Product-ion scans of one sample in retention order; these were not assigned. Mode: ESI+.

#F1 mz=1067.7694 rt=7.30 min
177.0908 [0.105]
217.0960 [0.095]
226.9517 [0.098]
267.9177 [0.107]
268.9449 [0.107]
277.9392 [0.122]
344.0850 [0.144]
354.9796 [0.098]
415.9521 [0.124]
423.1760 [0.102]
468.7597 [0.115]
499.2574 [0.115]
507.3704 [0.144]
537.3961 [0.278]
544.3652 [0.110]
551.4099 [0.276]
553.0928 [0.117]
553.2463 [0.259]
553.3669 [1.000]
554.3738 [0.375]
555.3722 [0.512]
1013.6249 [0.102]

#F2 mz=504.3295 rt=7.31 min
139.1111 [0.616]
145.1015 [0.521]
149.0794 [0.521]
161.0629 [0.548]
208.1291 [0.685]
216.1001 [0.521]
236.1284 [0.658]
266.8925 [0.548]
316.1458 [0.507]
331.8429 [0.562]
388.2600 [0.603]
392.1863 [0.685]
435.2778 [0.616]
444.3072 [0.794]
444.3485 [0.726]
445.3215 [0.616]
454.9999 [0.507]
482.2786 [0.507]
501.3363 [0.562]
501.3741 [1.000]
501.4090 [0.562]
502.3543 [0.891]

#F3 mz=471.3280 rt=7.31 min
172.1139 [0.250]
184.9848 [0.265]
193.8150 [0.154]
257.1059 [0.302]
311.2846 [0.213]
323.2379 [0.206]
418.2405 [0.331]
424.3805 [0.235]
452.4266 [0.198]
471.3251 [1.000]

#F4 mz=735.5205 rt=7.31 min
184.0467 [0.263]
184.9009 [0.199]
195.9823 [0.167]
218.9768 [0.188]
267.9861 [0.177]
306.9525 [0.226]
349.7381 [0.177]
352.9053 [0.151]
371.1490 [0.183]
403.1882 [0.108]
419.2261 [0.177]
481.4005 [0.151]
499.4753 [0.215]
537.3938 [0.328]
540.9437 [0.167]
556.3506 [0.280]
583.7341 [0.258]
629.9141 [0.194]
682.7892 [0.118]
733.4334 [0.124]
733.5412 [0.194]
735.5232 [1.000]

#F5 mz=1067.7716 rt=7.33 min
167.0482 [0.091]
167.1099 [0.096]
242.9144 [0.106]
305.0688 [0.079]
313.1685 [0.081]
323.8678 [0.081]
327.9242 [0.076]
427.7777 [0.079]
439.5399 [0.079]
444.7082 [0.089]
489.5699 [0.085]
537.4016 [0.433]
538.3975 [0.155]
551.4169 [0.225]
552.4275 [0.087]
552.8818 [0.115]
553.2676 [0.153]
553.3691 [1.000]
554.2631 [0.123]
554.3718 [0.469]
555.3789 [0.081]
556.3737 [0.104]

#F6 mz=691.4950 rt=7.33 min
172.0889 [0.105]
249.0763 [0.088]
251.1190 [0.131]
277.1499 [0.109]
305.2113 [0.083]
320.8411 [0.085]
352.9163 [0.085]
399.2213 [0.103]
418.0734 [0.077]
537.3839 [0.164]
576.3658 [0.098]
584.5269 [0.094]
588.3344 [0.077]
605.4352 [0.083]
606.3954 [0.085]
629.3984 [0.088]
634.3761 [0.079]
650.4435 [0.074]
650.9411 [0.096]
678.3080 [0.074]
689.5120 [0.120]
691.5016 [1.000]

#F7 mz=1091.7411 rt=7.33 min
144.0317 [0.048]
153.9865 [0.047]
168.9339 [0.081]
170.9394 [0.051]
179.7918 [0.049]
240.9570 [0.174]
242.9599 [0.128]
343.8928 [0.060]
409.1435 [0.360]
409.7726 [0.047]
410.1487 [0.070]
411.1398 [0.150]
421.3680 [0.047]
464.0614 [0.051]
484.4048 [0.070]
538.4003 [0.083]
562.5878 [0.055]
577.3344 [1.000]
578.3346 [0.407]
579.3369 [0.511]
580.3322 [0.125]
581.3427 [0.057]

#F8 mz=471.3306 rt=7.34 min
114.9841 [0.461]
133.0883 [0.471]
155.0107 [0.235]
162.9679 [0.520]
171.1034 [0.510]
173.1244 [0.461]
216.9844 [0.265]
232.1636 [0.314]
251.2105 [0.412]
259.8287 [0.098]
363.1366 [0.314]
416.0817 [0.049]
455.2203 [0.118]
468.3362 [0.353]
469.3155 [0.304]
471.3320 [1.000]

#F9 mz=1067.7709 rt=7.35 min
129.9929 [0.097]
256.2668 [0.083]
321.8397 [0.097]
322.7258 [0.081]
354.8927 [0.091]
385.1699 [0.081]
490.3269 [0.081]
537.3915 [0.413]
538.3956 [0.134]
540.4021 [0.081]
549.7920 [0.097]
551.3351 [0.087]
551.4137 [0.409]
552.4150 [0.095]
553.2587 [0.208]
553.3675 [1.000]
554.2573 [0.117]
554.3732 [0.769]
554.4498 [0.089]
555.3671 [0.334]
556.3979 [0.105]
559.3250 [0.089]

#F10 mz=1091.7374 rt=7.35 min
159.8525 [0.058]
168.9388 [0.050]
236.1437 [0.052]
240.9611 [0.262]
242.9597 [0.088]
345.2001 [0.053]
409.1481 [0.212]
410.1487 [0.074]
411.1454 [0.225]
441.5319 [0.050]
461.1713 [0.051]
537.3930 [0.063]
575.3381 [0.062]
575.9350 [0.053]
577.2675 [0.096]
577.3381 [1.000]
577.4288 [0.051]
578.3405 [0.403]
579.1540 [0.050]
579.3323 [0.515]
580.3364 [0.161]
581.3409 [0.080]

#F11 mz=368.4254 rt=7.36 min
105.0802 [0.265]
142.8468 [0.147]
169.1484 [0.213]
203.7900 [0.147]
238.2557 [0.180]
266.9960 [0.218]
267.7868 [0.171]
267.9921 [0.156]
281.0530 [0.175]
285.0074 [0.166]
293.1727 [0.166]
324.3224 [0.171]
341.1555 [0.142]
359.0063 [0.090]
368.4259 [1.000]

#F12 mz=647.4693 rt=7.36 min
135.0077 [0.152]
158.9667 [0.126]
240.9668 [0.120]
265.1066 [0.129]
317.1013 [0.136]
365.2936 [0.123]
374.2605 [0.110]
375.4474 [0.139]
484.9913 [0.204]
487.1678 [0.133]
517.3387 [0.113]
538.3857 [0.152]
539.3883 [0.126]
560.1490 [0.117]
561.3934 [0.110]
562.3961 [0.146]
581.3401 [0.117]
603.3793 [0.120]
606.8848 [0.126]
624.5594 [0.149]
644.6083 [0.165]
647.4669 [1.000]

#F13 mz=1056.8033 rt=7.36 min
537.3958 [0.957]
538.3985 [1.000]
539.3965 [0.467]
540.3977 [0.125]

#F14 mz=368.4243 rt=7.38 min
105.0700 [0.125]
117.0829 [0.137]
135.1234 [0.152]
147.1149 [0.125]
176.9502 [0.082]
190.0373 [0.098]
288.7832 [0.134]
299.1393 [0.088]
324.3254 [0.156]
347.9644 [0.098]
366.9008 [0.098]
368.4234 [1.000]

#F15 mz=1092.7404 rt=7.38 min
147.9998 [0.064]
208.8328 [0.063]
240.9601 [0.290]
241.9532 [0.075]
242.9593 [0.135]
325.0434 [0.063]
338.7631 [0.080]
409.1433 [0.428]
410.1612 [0.155]
411.1421 [0.156]
412.1488 [0.074]
503.2670 [0.066]
518.8159 [0.064]
568.7931 [0.074]
573.1636 [0.077]
577.3358 [1.000]
577.4552 [0.082]
578.3400 [0.354]
579.3349 [0.543]
580.3266 [0.222]
581.3115 [0.125]
581.3572 [0.132]

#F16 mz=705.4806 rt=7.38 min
149.1351 [0.149]
166.1489 [0.113]
220.9779 [0.170]
242.1114 [0.142]
267.2564 [0.110]
279.0914 [0.174]
319.1320 [0.188]
340.1492 [0.117]
345.2299 [0.163]
387.1804 [0.117]
405.2523 [0.135]
490.2964 [0.121]
493.8371 [0.121]
512.3445 [0.110]
537.3931 [0.277]
539.4025 [0.117]
645.1040 [0.121]
659.4737 [0.199]
661.4385 [0.124]
693.4858 [0.113]
703.8492 [0.156]
705.4833 [1.000]

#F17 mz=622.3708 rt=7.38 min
106.0454 [0.336]
130.1564 [0.369]
168.9363 [0.377]
170.9315 [0.377]
204.9680 [0.377]
217.9821 [0.361]
224.9461 [0.656]
240.9619 [0.533]
241.9562 [0.393]
242.9583 [0.836]
286.9563 [0.385]
356.8715 [0.443]
409.1414 [0.615]
410.1591 [0.352]
423.1548 [0.336]
537.3929 [1.000]
538.4060 [0.565]
578.3351 [0.459]
579.3271 [0.770]
580.3254 [0.393]
619.4254 [0.607]
619.4818 [0.393]

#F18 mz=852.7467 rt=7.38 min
109.0984 [0.346]
111.1137 [0.282]
135.0008 [0.301]
143.0186 [1.000]
159.0132 [0.237]
204.9680 [0.250]
215.1119 [0.231]
269.8559 [0.244]
304.3181 [0.244]
325.2049 [0.327]
330.2165 [0.237]
337.0942 [0.244]
337.1143 [0.314]
337.1496 [0.327]
337.8625 [0.224]
339.1478 [0.301]
339.2798 [0.231]
347.2445 [0.244]
537.3912 [0.513]
543.3665 [0.244]
551.0950 [0.340]
849.5905 [0.250]

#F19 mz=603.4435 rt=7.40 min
97.9702 [0.132]
133.0906 [0.138]
173.0824 [0.114]
187.0800 [0.122]
202.1423 [0.135]
228.1385 [0.190]
246.1513 [0.235]
274.1434 [0.492]
292.1580 [0.265]
310.1686 [0.143]
371.2100 [0.138]
426.2640 [0.124]
430.2217 [0.122]
517.3700 [0.124]
518.0729 [0.119]
530.0600 [0.116]
537.3945 [0.648]
538.4028 [0.310]
539.4031 [0.235]
542.3460 [0.235]
574.0648 [0.135]
603.4444 [1.000]

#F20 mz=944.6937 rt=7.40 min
222.1096 [0.062]
226.9553 [0.125]
243.9421 [0.063]
318.1619 [0.154]
332.7822 [0.078]
334.9023 [0.065]
369.1689 [0.107]
407.1859 [0.095]
429.2855 [0.065]
430.2950 [1.000]
430.3624 [0.068]
431.2972 [0.391]
432.3200 [0.075]
433.3569 [0.082]
434.3269 [0.073]
435.1112 [0.075]
435.2701 [0.077]
493.1166 [0.063]
530.8897 [0.089]
537.3953 [0.928]
538.3920 [0.351]
539.4064 [0.083]

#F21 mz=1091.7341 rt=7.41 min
140.1834 [0.062]
168.9390 [0.063]
240.9588 [0.178]
242.9564 [0.157]
277.1332 [0.067]
318.9401 [0.065]
321.1726 [0.061]
338.9574 [0.067]
369.8652 [0.070]
383.7926 [0.062]
390.2058 [0.063]
409.1482 [0.311]
410.1472 [0.081]
411.1485 [0.162]
436.9066 [0.059]
451.3387 [0.062]
475.1887 [0.058]
537.3927 [0.099]
577.3350 [1.000]
578.3371 [0.583]
579.3390 [0.343]
580.3336 [0.163]

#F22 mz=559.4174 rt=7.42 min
133.0975 [0.072]
174.1288 [0.086]
208.9394 [0.042]
235.1572 [0.101]
239.1047 [0.080]
287.0105 [0.042]
294.2408 [0.084]
301.2111 [0.076]
302.2108 [0.072]
308.6913 [0.099]
328.0504 [0.082]
331.0673 [0.086]
399.7345 [0.067]
438.3974 [0.059]
473.3426 [0.063]
497.7507 [0.034]
503.2050 [0.072]
523.9517 [0.067]
543.4391 [0.078]
557.2918 [0.105]
557.3647 [0.059]
559.4183 [1.000]

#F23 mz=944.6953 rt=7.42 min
158.9664 [0.118]
214.0480 [0.111]
226.9489 [0.140]
252.0377 [0.108]
262.1147 [0.106]
318.1692 [0.125]
320.8519 [0.111]
343.7932 [0.118]
356.9207 [0.125]
413.2326 [0.106]
425.1432 [0.111]
428.2060 [0.108]
428.2636 [0.116]
430.2933 [1.000]
431.1640 [0.106]
431.2951 [0.250]
432.3044 [0.111]
435.2319 [0.108]
536.2781 [0.123]
537.3919 [0.913]
538.3987 [0.173]
540.4250 [0.104]

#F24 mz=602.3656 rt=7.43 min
145.9417 [0.292]
159.0811 [0.247]
173.0616 [0.253]
174.1420 [0.281]
201.1255 [0.455]
204.1257 [0.242]
225.1115 [0.332]
228.1358 [0.410]
229.1319 [0.337]
230.1546 [0.259]
252.1293 [0.360]
254.8767 [0.303]
256.1384 [0.264]
274.1428 [0.680]
302.2111 [0.259]
403.2039 [0.253]
482.3288 [0.405]
490.2616 [0.264]
491.2448 [0.264]
537.3957 [1.000]
538.3958 [0.343]
542.3438 [0.382]

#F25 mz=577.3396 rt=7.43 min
143.0755 [0.302]
144.0174 [0.281]
168.9438 [0.374]
173.0825 [0.295]
178.9362 [0.302]
186.9416 [0.317]
222.9479 [0.259]
240.9595 [1.000]
242.8710 [0.295]
242.9587 [0.820]
307.1965 [0.331]
317.1833 [0.302]
434.1862 [0.302]
439.2521 [0.273]
514.3922 [0.266]
535.3061 [0.259]
557.6373 [0.317]
561.3564 [0.273]
573.3786 [0.259]
575.4012 [0.518]
575.5061 [0.273]
577.3319 [0.273]

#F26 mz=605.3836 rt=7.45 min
147.0668 [0.293]
204.9768 [0.250]
223.0956 [0.281]
240.0905 [0.311]
246.1512 [0.256]
250.1445 [0.262]
278.1548 [0.250]
295.1120 [0.250]
304.6831 [0.305]
325.2159 [0.305]
328.1189 [0.268]
331.1144 [0.262]
370.2062 [0.274]
484.3786 [0.299]
491.2661 [0.250]
493.2760 [0.256]
509.8612 [0.311]
537.3981 [0.902]
538.3912 [1.000]
539.4242 [0.366]
603.4088 [0.433]
603.4162 [0.281]

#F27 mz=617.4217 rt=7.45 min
100.1114 [0.092]
182.9385 [0.089]
186.9470 [0.081]
208.1433 [0.079]
220.0973 [0.085]
222.1394 [0.089]
231.0004 [0.085]
240.8745 [0.102]
240.9594 [1.000]
241.9692 [0.085]
242.9562 [0.350]
270.0556 [0.107]
331.1029 [0.092]
365.1952 [0.090]
409.1478 [0.168]
411.1487 [0.213]
552.8724 [0.079]
571.8355 [0.100]
577.3355 [0.341]
578.3287 [0.141]
579.3303 [0.151]
617.4260 [0.305]

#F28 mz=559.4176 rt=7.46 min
151.1398 [0.300]
164.9276 [0.671]
214.1499 [0.500]
300.7976 [0.400]
301.2081 [1.000]
302.2319 [0.485]
303.8325 [0.471]
334.1162 [0.571]
386.3079 [0.685]
387.8390 [0.371]
474.3563 [0.528]
475.3539 [0.600]
488.3157 [0.443]
494.4702 [0.457]
501.3360 [0.471]
505.3055 [0.386]
510.3242 [0.600]
541.4063 [0.685]
557.3727 [0.600]
557.4829 [0.371]
557.6843 [0.428]
559.4114 [0.871]

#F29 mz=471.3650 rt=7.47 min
116.9344 [0.073]
138.9514 [0.039]
153.0002 [0.046]
167.8079 [0.072]
175.1124 [0.073]
226.2099 [0.049]
237.1544 [0.063]
250.0572 [0.049]
286.0368 [0.042]
357.6618 [0.042]
366.0667 [0.042]
380.3537 [0.053]
381.2237 [0.058]
385.1782 [0.066]
386.8127 [0.053]
394.7403 [0.051]
404.1675 [0.077]
427.9012 [0.044]
429.2897 [0.067]
430.4369 [0.051]
457.8569 [0.062]
471.3675 [1.000]

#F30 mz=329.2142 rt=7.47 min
109.0652 [0.456]
110.9900 [0.489]
134.9414 [0.900]
136.1062 [0.467]
140.9905 [0.511]
152.9509 [0.589]
164.9292 [1.000]
169.0244 [0.522]
180.9476 [0.855]
182.9431 [0.711]
188.9881 [0.544]
195.0637 [0.489]
195.9320 [0.500]
208.9739 [0.944]
210.9841 [0.600]
217.1046 [0.511]
218.9740 [0.778]
220.9882 [0.667]
222.9766 [0.589]
234.2942 [0.589]
261.0492 [0.511]
302.0761 [0.467]

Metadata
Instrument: maXis
Preparation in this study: Compounds diluted from 10 mM DMSO stock to 10 µM in methanol; Kinetex C18 column, 7 min water-acetonitrile gradient with 0.1% formic acid; maXis qTOF, positive ESI, data-dependent MS/MS.
Study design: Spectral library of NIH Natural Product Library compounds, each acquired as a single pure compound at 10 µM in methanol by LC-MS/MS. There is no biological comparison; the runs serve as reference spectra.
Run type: standard
Material: natural product library compound MLS001141300
Method: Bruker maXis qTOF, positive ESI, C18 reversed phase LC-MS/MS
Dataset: NIH Natural Products Library
